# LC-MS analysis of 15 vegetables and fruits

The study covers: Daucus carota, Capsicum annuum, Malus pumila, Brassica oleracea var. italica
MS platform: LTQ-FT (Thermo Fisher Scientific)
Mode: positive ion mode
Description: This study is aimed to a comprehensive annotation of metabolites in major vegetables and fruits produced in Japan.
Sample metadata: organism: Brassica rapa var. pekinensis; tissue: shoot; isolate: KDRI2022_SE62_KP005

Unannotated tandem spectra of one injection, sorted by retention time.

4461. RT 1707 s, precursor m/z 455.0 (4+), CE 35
293.1 (15); 325.1 (6); 414.2 (11); 426.3 (6); 427.0 (12);
444.8 (10); 445.8 (21); 446.5 (6); 468.8 (20); 487.6 (13);
509.4 (5); 524.2 (7); 524.9 (6); 533.4 (10); 539.1 (6);
543.8 (6); 563.1 (12); 568.9 (100); 571.0 (6); 577.1 (5);
602.6 (11); 702.5 (6)

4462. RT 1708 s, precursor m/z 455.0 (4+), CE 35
293.2 (12); 410.9 (5); 414.3 (8); 426.4 (6); 427.1 (19);
437.3 (7); 443.5 (5); 445.0 (20); 446.0 (25); 468.9 (25);
487.4 (14); 509.4 (9); 524.5 (14); 530.3 (9); 533.0 (5);
539.1 (5); 562.8 (12); 563.5 (7); 568.8 (100); 569.5 (23);
576.9 (8); 602.4 (12)

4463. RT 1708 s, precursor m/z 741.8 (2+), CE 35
391.2 (25); 447.1 (10); 490.2 (22); 599.3 (9); 626.9 (18);
676.4 (45); 677.3 (11); 688.2 (18); 706.1 (9); 724.0 (100);
724.8 (10); 777.5 (46); 778.6 (11); 789.2 (11); 807.2 (16);
848.4 (28); 849.3 (10); 949.5 (18); 993.1 (10); 1036.5 (14);
1123.7 (11); 1252.4 (11)

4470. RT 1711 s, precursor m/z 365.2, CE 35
158.0 (4); 283.9 (3); 302.1 (58); 319.9 (100); 348.1 (5)

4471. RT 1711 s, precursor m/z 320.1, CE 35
139.9 (5); 141.0 (8); 158.0 (3); 200.9 (3); 284.0 (17);
302.0 (100); 303.0 (6); 308.4 (3)

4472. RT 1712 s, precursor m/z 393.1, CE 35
149.0 (66); 150.1 (22); 231.0 (22); 258.7 (31); 260.9 (26);
278.1 (66); 279.9 (24); 295.9 (100); 301.8 (34); 319.8 (32);
329.2 (34); 330.2 (22); 347.1 (64); 360.2 (49); 361.3 (25);
371.1 (28); 374.9 (92); 375.7 (37); 380.6 (41); 381.8 (34);
383.9 (59); 386.7 (73)

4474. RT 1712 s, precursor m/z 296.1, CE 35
133.9 (100); 250.2 (3); 278.1 (7); 286.7 (5)

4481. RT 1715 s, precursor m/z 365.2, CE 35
158.0 (7); 284.1 (3); 302.0 (59); 319.9 (100); 348.1 (2)

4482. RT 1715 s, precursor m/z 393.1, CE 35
148.9 (32); 258.6 (11); 261.1 (14); 278.1 (58); 280.0 (7);
295.8 (100); 302.1 (16); 312.4 (7); 319.2 (7); 320.0 (13);
346.9 (16); 355.3 (6); 357.2 (6); 360.7 (10); 372.3 (10);
374.1 (10); 375.0 (23); 375.6 (49); 376.3 (13); 380.9 (19);
383.9 (32); 387.2 (22)

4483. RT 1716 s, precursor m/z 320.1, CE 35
140.0 (3); 141.0 (6); 158.0 (5); 200.9 (2); 266.0 (3);
284.0 (16); 302.0 (100); 303.0 (3); 308.5 (2); 313.7 (3)

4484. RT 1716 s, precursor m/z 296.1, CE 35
133.9 (100); 250.2 (3); 278.1 (3); 286.8 (3)

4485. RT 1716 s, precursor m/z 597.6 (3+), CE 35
520.7 (5); 529.2 (19); 535.2 (90); 541.2 (19); 558.8 (17);
577.2 (10); 577.9 (19); 579.6 (3); 581.0 (23); 585.9 (100);
636.6 (3); 645.6 (27); 701.0 (3); 703.4 (2); 710.0 (29);
751.5 (2); 760.6 (27); 761.3 (3); 799.9 (3); 811.0 (45);
811.6 (27); 846.7 (5)
